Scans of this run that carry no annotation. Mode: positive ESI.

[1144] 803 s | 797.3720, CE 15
110.071:100 129.102:91 136.077:57 668.146:39 700.871:50 712.782:59 738.800:44 741.393:57 745.385:47 749.814:66 779.290:57 779.512:69 793.109:42 793.971:46

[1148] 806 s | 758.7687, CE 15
129.102:24 147.066:34 207.034:19 221.085:38 227.066:16 245.079:14 281.050:100 282.051:36 326.967:14 341.019:35 342.020:19 355.071:19 387.150:16 429.085:14

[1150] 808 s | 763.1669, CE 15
110.073:99 129.101:100 136.076:56 508.219:44 670.795:43 674.638:43 675.002:47 705.205:46 706.152:46 738.384:59 741.385:43 756.481:47 760.360:56 761.407:54

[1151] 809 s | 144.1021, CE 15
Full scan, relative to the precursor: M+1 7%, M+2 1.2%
124.919:100

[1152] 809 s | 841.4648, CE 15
110.072:79 120.080:100 129.102:64 755.017:62 759.606:84 782.383:61 788.917:84 800.139:58 815.445:64 816.057:56 831.104:66 833.635:53 836.931:57 838.402:69

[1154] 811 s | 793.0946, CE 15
109.042:49 109.063:34 110.070:57 129.101:100 147.917:70 173.221:40 175.128:31 199.103:30 572.256:39 714.661:51 735.782:45 749.737:33 758.624:37 779.644:33

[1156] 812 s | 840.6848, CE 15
101.072:76 110.070:70 120.080:52 129.102:88 155.081:44 791.257:48 795.970:39 816.475:44 820.284:49 824.219:55 824.289:74 825.406:43 826.291:100 838.170:44

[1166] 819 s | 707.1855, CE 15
100.964:4 101.041:4 110.072:7 123.091:5 126.055:5 129.102:6 138.055:5 141.126:5 141.998:4 280.836:4 335.268:4 348.163:4 668.582:7 707.186:100

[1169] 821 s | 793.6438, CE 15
110.072:61 120.082:40 129.102:79 136.064:30 531.273:22 644.319:22 743.875:28 761.373:24 769.371:28 775.387:35 781.724:24 784.267:23 791.357:23 793.646:100

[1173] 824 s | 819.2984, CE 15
110.072:55 129.102:97 130.052:100 136.061:39 136.075:45 701.843:38 710.094:41 773.544:42 794.485:43 805.982:46 810.397:85 810.772:43 811.756:64 816.714:60

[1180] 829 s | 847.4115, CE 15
110.072:100 129.102:63 129.106:40 130.051:31 805.391:29 815.272:28 818.195:36 832.571:29 832.897:30 833.451:32 842.283:38 842.590:68 842.962:36 845.401:45

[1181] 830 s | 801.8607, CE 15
110.073:85 129.102:100 579.295:47 626.905:40 718.353:43 723.283:43 764.378:40 776.609:50 776.770:51 793.167:63 795.133:66 795.891:51 798.677:52 799.901:68

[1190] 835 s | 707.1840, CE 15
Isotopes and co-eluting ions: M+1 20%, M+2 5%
101.906:1 125.974:1 129.102:1 133.986:1 138.865:1 140.016:1 278.242:1 705.198:1 707.184:100

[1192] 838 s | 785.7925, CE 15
102.055:36 129.102:100 212.137:36 345.223:36 515.418:35 575.902:36 596.808:39 633.174:49 682.185:36 720.646:55 733.548:37 741.958:43 753.213:60 783.861:44

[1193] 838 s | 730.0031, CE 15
110.072:100 129.103:74 130.052:23 273.123:21 389.169:22 554.258:20 634.908:21 663.344:20 668.589:20 674.094:21 681.685:26 701.337:20 702.471:24 720.336:24

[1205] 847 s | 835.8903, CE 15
110.072:100 120.082:29 129.102:62 130.051:35 231.123:29 235.118:36 240.132:30 561.300:28 649.452:30 769.228:31 791.614:27 826.187:30 828.229:38 835.896:34

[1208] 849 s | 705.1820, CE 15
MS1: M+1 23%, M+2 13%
673.980:1 705.183:100

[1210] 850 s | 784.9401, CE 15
110.071:71 120.081:46 129.104:100 356.162:48 466.200:47 636.377:43 695.357:43 701.625:41 706.539:55 750.345:39 755.939:58 764.495:41 765.215:40 780.857:39

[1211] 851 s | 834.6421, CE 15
110.070:58 129.104:100 171.078:42 281.050:73 355.070:59 356.067:64 357.066:50 697.773:45 707.601:59 709.057:44 749.550:41 758.493:42 799.622:44 832.927:49

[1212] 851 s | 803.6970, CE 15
110.070:68 120.082:58 129.103:100 136.078:40 223.076:48 669.724:35 682.320:42 697.652:57 771.229:35 779.053:39 781.408:38 783.412:36 797.664:59 801.797:76

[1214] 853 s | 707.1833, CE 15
110.071:5 112.109:7 129.986:4 139.816:4 149.057:3 159.087:5 170.885:4 188.060:4 211.061:5 270.707:10 322.702:4 505.957:4 687.528:5 707.183:100

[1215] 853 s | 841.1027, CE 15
110.071:47 120.080:33 129.101:100 417.208:33 728.486:45 728.978:38 779.054:32 792.412:32 819.446:33 823.362:34 823.617:32 825.448:40 832.693:34 833.748:33

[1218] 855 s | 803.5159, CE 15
110.073:68 120.083:39 129.102:100 256.857:37 542.635:32 695.201:31 764.040:29 771.161:32 789.905:34 790.016:41 792.408:31 796.301:38 796.961:29 798.198:32

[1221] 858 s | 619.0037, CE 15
101.073:14 115.088:14 358.237:11 369.168:11 383.959:31 436.284:10 474.283:12 538.316:12 554.839:12 596.662:10 614.297:15 614.326:12 617.324:12 619.001:100

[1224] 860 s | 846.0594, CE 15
115.086:52 120.082:88 653.854:60 772.988:100 790.319:82 801.566:79 827.990:88 831.672:59 836.356:83 842.327:56 842.653:81 843.719:54 844.158:72 846.066:56

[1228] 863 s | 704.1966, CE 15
110.072:3 120.082:4 129.104:6 231.126:3 264.727:2 285.843:2 483.108:48 484.107:5 484.116:5 584.152:9 586.147:4 701.194:3 702.040:2 704.199:100

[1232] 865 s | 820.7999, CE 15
129.104:61 136.075:59 169.098:44 185.091:70 192.238:61 742.977:62 762.917:57 789.578:43 796.569:59 798.052:51 799.854:43 801.524:84 802.093:100 814.703:61

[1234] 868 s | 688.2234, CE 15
305.083:11 347.094:10 407.116:5 467.136:100 468.139:18 568.182:14 688.224:52

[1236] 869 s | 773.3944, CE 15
110.072:75 129.102:73 130.051:50 177.035:100 231.040:83 231.049:71 355.068:50 421.080:51 677.656:48 713.383:47 725.759:60 740.380:56 754.398:62 773.398:66

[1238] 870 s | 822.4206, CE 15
110.073:37 120.081:52 129.103:100 136.075:34 136.078:28 192.785:40 226.120:33 248.840:31 258.292:28 400.773:35 757.376:63 772.865:27 793.085:36 819.922:27

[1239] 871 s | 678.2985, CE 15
120.080:39 129.101:62 319.726:43 567.289:30 571.281:32 587.270:33 600.276:29 638.041:47 655.764:44 656.539:33 662.310:35 668.702:31 669.285:26 678.306:100

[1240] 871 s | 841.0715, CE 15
110.072:94 129.102:100 187.108:43 742.792:45 767.647:43 786.263:54 796.384:46 797.402:46 800.729:43 816.385:43 817.835:45 819.985:46 829.689:44 832.702:52

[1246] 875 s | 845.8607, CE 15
129.103:96 555.903:76 561.974:39 583.538:40 719.693:40 779.538:45 793.999:44 826.085:69 832.549:70 842.447:52 842.676:42 843.279:41 844.248:100 845.869:71

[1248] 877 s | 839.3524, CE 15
110.071:65 110.075:32 129.103:100 136.079:56 621.157:39 655.347:37 742.538:31 746.872:30 803.377:32 824.375:51 830.657:32 831.768:37 832.851:32 836.243:32

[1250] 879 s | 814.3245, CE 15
110.072:85 120.082:72 121.858:75 134.001:100 136.006:76 156.968:68 157.901:65 314.089:66 706.872:75 758.799:97 776.336:73 796.889:100 807.814:64 810.094:65

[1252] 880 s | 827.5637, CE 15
110.072:72 129.104:100 144.066:76 145.051:56 162.080:79 163.059:45 324.132:72 741.393:51 764.512:47 790.816:86 809.039:50 814.237:47 819.822:50 823.410:68

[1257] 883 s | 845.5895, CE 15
106.007:100 120.083:71 129.104:91 248.971:65 705.091:62 803.527:79 820.895:68 821.182:68 822.874:61 833.008:97 837.723:62 841.067:79 843.157:98 843.836:93

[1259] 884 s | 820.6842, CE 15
110.072:68 129.103:94 136.076:54 159.091:47 289.178:53 695.328:47 708.175:49 792.351:47 802.097:45 806.195:49 806.394:58 810.631:100 814.811:48 817.999:61

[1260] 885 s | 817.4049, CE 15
110.072:60 129.101:100 129.106:65 136.075:75 770.671:71 777.382:82 786.263:55 792.021:65 803.738:85 804.203:93 806.324:60 810.386:56 811.440:98 812.607:57

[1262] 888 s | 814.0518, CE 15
115.929:46 120.080:63 120.083:41 126.012:44 129.103:100 141.991:50 199.108:52 240.136:40 644.344:44 644.836:47 764.658:41 767.628:60 772.672:50 808.292:43

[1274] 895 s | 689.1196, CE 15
120.080:24 120.084:19 129.104:100 136.077:20 177.173:18 190.913:20 226.120:23 226.156:17 259.733:19 278.905:20 574.275:19 635.724:21 670.800:18 686.575:35

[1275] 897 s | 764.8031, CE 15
110.074:29 120.082:100 129.102:71 129.105:28 130.102:30 159.094:44 483.868:32 508.480:31 615.580:34 642.647:27 722.383:38 730.162:37 743.137:29 758.563:28

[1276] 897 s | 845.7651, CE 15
110.072:45 120.082:53 724.045:53 728.650:44 795.050:50 807.226:39 807.596:69 812.746:50 814.428:38 822.596:100 828.227:41 830.658:38 835.124:37 842.733:37

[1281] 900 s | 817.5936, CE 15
110.073:45 120.081:90 129.103:100 613.330:39 644.349:58 686.969:40 724.956:62 736.097:38 786.581:86 806.609:44 811.841:42 812.286:55 814.393:45 817.603:38

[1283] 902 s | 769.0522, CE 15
120.080:68 476.954:87 606.741:100 656.904:94 683.340:63 691.345:67 718.354:70 718.387:61 724.776:61 726.595:61 735.051:70 739.767:81 751.995:73 763.278:73

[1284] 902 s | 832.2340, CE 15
120.082:9 147.065:16 207.033:10 221.083:36 266.999:23 281.049:81 282.053:10 283.049:10 341.019:27 355.068:100 356.069:29 357.064:15 400.986:17 832.228:11

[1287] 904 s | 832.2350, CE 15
147.066:18 207.033:12 221.083:33 221.089:16 266.999:34 281.051:74 282.053:18 283.048:11 341.018:28 355.070:100 356.068:22 357.065:11 815.098:11 832.240:16

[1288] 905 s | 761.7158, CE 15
129.104:53 136.076:39 207.033:42 221.086:40 256.091:41 281.051:100 282.051:94 283.049:67 341.016:47 343.015:48 705.089:33 708.566:32 742.075:39 748.400:37

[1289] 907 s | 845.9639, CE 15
145.050:100 187.142:28 325.106:31 325.116:31 563.752:32 654.121:30 657.751:32 686.382:39 699.344:28 819.290:40 829.129:34 842.238:29 844.273:34 844.436:27

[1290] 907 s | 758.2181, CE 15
147.066:23 207.032:22 221.084:28 266.998:13 281.050:100 282.051:20 283.049:14 326.964:20 341.016:46 342.016:12 355.069:13 415.034:16 429.089:13 503.105:13

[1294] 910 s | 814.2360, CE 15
120.081:100 129.103:73 171.075:40 226.118:58 690.023:42 692.666:61 716.198:46 733.203:69 740.595:40 772.548:53 776.448:42 779.937:61 780.180:74 802.848:52

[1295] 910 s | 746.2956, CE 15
120.080:64 129.102:64 226.119:71 572.310:83 579.981:81 630.105:75 634.103:55 652.341:45 690.329:75 694.907:47 700.531:100 707.638:62 707.898:81 719.693:49

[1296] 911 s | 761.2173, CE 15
147.066:34 207.031:33 221.085:37 222.083:26 281.050:100 282.051:64 283.049:79 327.966:22 341.017:23 342.021:17 343.016:45 416.035:17 505.107:16 761.223:16

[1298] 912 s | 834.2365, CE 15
147.066:32 207.032:23 221.085:54 222.087:14 266.999:35 281.050:100 282.051:40 283.047:25 341.017:32 343.016:14 355.069:84 356.069:51 357.067:40 358.067:15

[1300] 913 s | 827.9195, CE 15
129.104:99 162.078:100 342.140:43 376.273:56 656.539:40 673.578:38 705.346:47 708.193:55 745.818:47 794.399:52 812.522:43 824.409:54 824.557:37 827.925:48

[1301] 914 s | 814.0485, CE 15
120.083:55 129.105:100 141.101:36 620.839:42 657.966:39 686.169:52 746.860:38 762.777:36 762.988:45 764.362:34 764.773:47 772.481:39 772.798:55 807.923:69

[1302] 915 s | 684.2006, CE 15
147.066:25 207.032:34 221.084:35 267.001:17 281.050:23 324.987:16 341.017:100 342.016:29 343.015:17 355.069:33 356.069:11 400.983:14 429.089:44 431.083:15

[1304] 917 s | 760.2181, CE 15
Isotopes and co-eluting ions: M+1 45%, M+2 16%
147.066:29 207.032:20 221.084:24 281.050:100 282.051:43 283.048:30 341.011:15 341.018:29 342.018:19 343.016:20 355.068:13 357.064:12 416.037:11 505.103:11

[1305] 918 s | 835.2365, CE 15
147.067:41 207.032:30 221.084:72 222.084:31 266.998:52 281.050:97 282.051:56 283.050:61 341.017:30 342.018:24 343.016:36 355.070:85 356.069:71 357.066:100

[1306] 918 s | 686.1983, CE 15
147.067:41 207.032:47 221.085:40 266.999:27 267.999:33 268.993:33 281.052:44 341.017:88 342.018:100 343.016:65 355.066:31 429.086:32 430.089:40 431.081:42

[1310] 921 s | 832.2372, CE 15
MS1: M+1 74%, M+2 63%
147.066:19 207.032:18 221.084:50 266.999:36 281.051:72 282.052:17 326.965:12 341.017:26 355.069:100 356.070:34 357.068:20 400.984:12 415.035:11 832.238:11

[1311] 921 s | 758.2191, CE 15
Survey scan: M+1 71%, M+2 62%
147.066:23 207.032:19 221.084:31 266.999:13 281.050:100 282.051:25 283.049:12 326.967:10 341.017:44 342.018:14 355.069:16 415.037:17 429.088:14 503.105:15

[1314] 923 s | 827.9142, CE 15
144.068:56 162.079:100 602.838:84 657.745:90 702.318:51 740.322:77 786.410:82 808.683:50 808.698:75 808.982:65 810.910:49 813.825:63 817.871:71 818.108:55

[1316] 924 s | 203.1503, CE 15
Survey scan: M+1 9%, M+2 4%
116.072:50 134.048:14 135.842:14 136.894:14 158.126:74 158.132:100 159.130:15 159.137:40 163.058:20 170.105:12 171.061:20 174.104:13 191.982:12 203.149:35

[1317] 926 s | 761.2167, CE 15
147.066:34 207.031:31 221.084:31 281.051:100 282.051:55 283.047:38 326.965:20 328.961:23 341.017:50 342.021:23 343.010:34 343.020:30 357.071:21 417.037:22

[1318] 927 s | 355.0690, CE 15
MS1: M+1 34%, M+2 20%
227.083:8 250.968:69 251.967:21 252.962:16 266.998:100 268.000:19 268.976:11 268.995:29 269.002:9 285.013:12 324.987:14 326.965:22 341.016:15 355.072:14

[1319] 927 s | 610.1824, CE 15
221.085:44 231.046:24 266.995:26 267.000:44 268.000:13 281.050:69 282.051:14 326.968:18 355.069:100 356.065:14 356.075:20 357.065:10 400.983:19 401.976:10

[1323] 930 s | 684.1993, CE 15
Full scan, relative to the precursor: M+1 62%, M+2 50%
147.066:15 207.032:33 221.085:36 267.000:25 281.051:28 324.987:15 341.016:100 342.018:34 355.070:29 356.072:16 400.982:10 429.088:35 430.089:14 431.084:13

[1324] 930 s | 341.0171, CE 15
138.873:25 145.818:63 240.233:100 241.233:20 250.968:13 253.118:10 296.297:10 324.985:25 324.991:32 325.987:12 326.968:75 326.990:9 327.967:14 341.019:31

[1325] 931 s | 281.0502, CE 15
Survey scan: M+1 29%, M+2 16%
179.001:12 191.001:53 202.050:20 203.000:11 205.015:16 206.015:10 207.034:10 222.938:9 248.987:100 249.988:20 250.971:12 265.020:34 266.995:20 281.050:43

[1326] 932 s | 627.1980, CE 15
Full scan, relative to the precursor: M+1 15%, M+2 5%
124.017:41 162.075:100 202.025:15 208.038:35 220.043:19 228.088:21 242.796:77 260.118:24 268.056:17 286.072:22 404.211:20 447.132:44 448.140:16 627.207:31

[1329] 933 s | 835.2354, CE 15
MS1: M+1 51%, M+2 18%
147.066:34 207.034:27 221.084:78 222.086:25 267.001:29 281.050:90 282.052:47 283.047:65 341.016:29 355.070:86 356.070:100 357.066:97 358.066:39 835.237:29

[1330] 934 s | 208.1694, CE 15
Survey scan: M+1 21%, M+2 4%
109.074:13 148.077:12 162.091:39 165.116:11 176.109:21 177.116:8 178.118:13 178.125:40 191.000:12 192.139:97 192.145:19 193.146:59 194.149:21 208.169:100

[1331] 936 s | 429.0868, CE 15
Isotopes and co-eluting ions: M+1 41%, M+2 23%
147.066:81 148.067:16 149.044:34 149.063:15 207.033:42 311.291:18 324.984:43 324.998:14 326.966:47 326.983:18 327.964:15 341.019:100 342.016:25 343.015:13

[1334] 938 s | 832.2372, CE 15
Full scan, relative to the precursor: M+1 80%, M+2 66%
147.067:21 207.032:21 221.084:56 266.999:39 281.050:78 282.051:15 326.968:14 341.017:28 355.068:100 356.069:36 357.067:15 400.984:13 415.036:15 832.239:14

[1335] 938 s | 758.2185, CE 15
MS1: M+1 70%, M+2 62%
147.066:23 207.031:17 221.084:30 281.050:100 282.051:23 283.049:17 326.964:19 341.017:42 342.017:11 355.068:16 415.038:12 429.089:11 503.107:12 758.218:13

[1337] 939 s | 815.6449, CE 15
254.135:10 281.054:16 295.066:18 355.068:8 357.066:8 470.197:11 503.274:7 519.413:6 547.469:15 547.483:7 549.495:7 749.303:7 795.357:8 815.646:100

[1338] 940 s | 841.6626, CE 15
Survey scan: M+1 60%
143.948:100 143.997:5 169.137:6 809.232:4 841.652:23 841.671:53

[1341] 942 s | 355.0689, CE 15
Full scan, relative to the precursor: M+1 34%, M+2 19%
178.964:10 192.981:8 222.937:22 250.962:25 250.968:68 251.967:16 252.963:10 266.999:100 267.992:14 268.003:20 268.978:10 268.994:10 324.985:8 326.959:12

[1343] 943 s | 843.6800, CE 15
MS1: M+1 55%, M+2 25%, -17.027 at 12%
111.081:12 139.114:14 205.064:9 219.181:10 320.219:41 547.461:14 549.490:11 573.482:10 575.508:25 746.273:11 763.290:9 789.074:13 841.668:29 843.678:100

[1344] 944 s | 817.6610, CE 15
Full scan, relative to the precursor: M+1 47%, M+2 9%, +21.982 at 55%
214.853:100 255.246:13 282.060:16 285.243:18 313.268:16 351.241:24 521.438:14 521.455:22 547.470:76 549.485:59 575.501:32 759.383:16 784.886:18 817.667:100

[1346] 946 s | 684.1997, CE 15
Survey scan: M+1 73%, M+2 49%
147.066:26 207.030:19 207.035:23 221.085:44 266.999:35 281.052:29 324.987:12 341.017:100 342.017:34 343.013:20 355.071:35 400.983:22 429.087:46 430.088:18

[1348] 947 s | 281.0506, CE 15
178.965:9 191.001:25 192.979:13 205.018:19 206.019:10 207.033:20 248.989:100 250.963:13 250.969:27 250.987:10 256.759:11 265.019:28 266.998:18 281.051:31

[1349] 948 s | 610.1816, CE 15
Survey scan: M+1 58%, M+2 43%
147.067:23 207.032:12 221.084:43 231.045:15 249.159:13 266.998:79 267.999:20 281.050:57 282.051:13 326.965:13 355.069:100 356.071:34 400.982:29 401.982:12

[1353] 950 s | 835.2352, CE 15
147.065:49 221.085:73 223.081:41 266.998:53 281.051:100 282.050:50 283.049:55 355.070:91 356.069:90 357.063:63 357.074:41 537.485:35 563.503:57 577.520:31

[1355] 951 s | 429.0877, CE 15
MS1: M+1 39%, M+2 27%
147.066:83 149.044:15 149.062:9 207.033:23 311.295:15 324.986:47 324.995:12 325.983:13 326.968:36 326.987:17 341.017:100 342.014:12 342.020:10 343.018:26

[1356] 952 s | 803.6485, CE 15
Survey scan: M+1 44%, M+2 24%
169.103:5 239.141:5 311.251:6 339.288:5 411.112:5 517.945:6 533.455:5 535.453:5 535.470:19 536.642:6 605.057:5 775.646:6 783.611:5 803.649:100

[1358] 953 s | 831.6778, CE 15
147.066:19 207.032:23 221.085:54 266.999:32 281.050:74 282.050:17 326.966:12 341.015:22 355.069:100 356.070:30 357.065:14 400.981:10 415.033:9 831.678:22

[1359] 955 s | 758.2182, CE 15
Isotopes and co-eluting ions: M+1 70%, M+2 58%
147.066:24 207.032:18 221.084:28 266.998:12 281.051:100 282.051:29 283.049:16 326.965:15 341.017:44 342.022:9 355.069:16 415.035:19 429.089:12 503.108:13

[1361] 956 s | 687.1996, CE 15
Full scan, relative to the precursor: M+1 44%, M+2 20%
207.033:37 221.083:22 223.084:30 266.997:29 268.995:26 281.053:21 341.012:25 341.019:43 342.019:52 343.014:100 355.067:25 357.067:31 431.088:54 687.199:26

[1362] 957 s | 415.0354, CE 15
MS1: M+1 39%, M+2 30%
263.133:6 296.918:8 326.965:100 327.966:51 328.957:11 328.968:20 344.976:6 384.942:4 384.952:20 396.253:4 400.984:5

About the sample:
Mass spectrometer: Waters SYNAPT G2-S
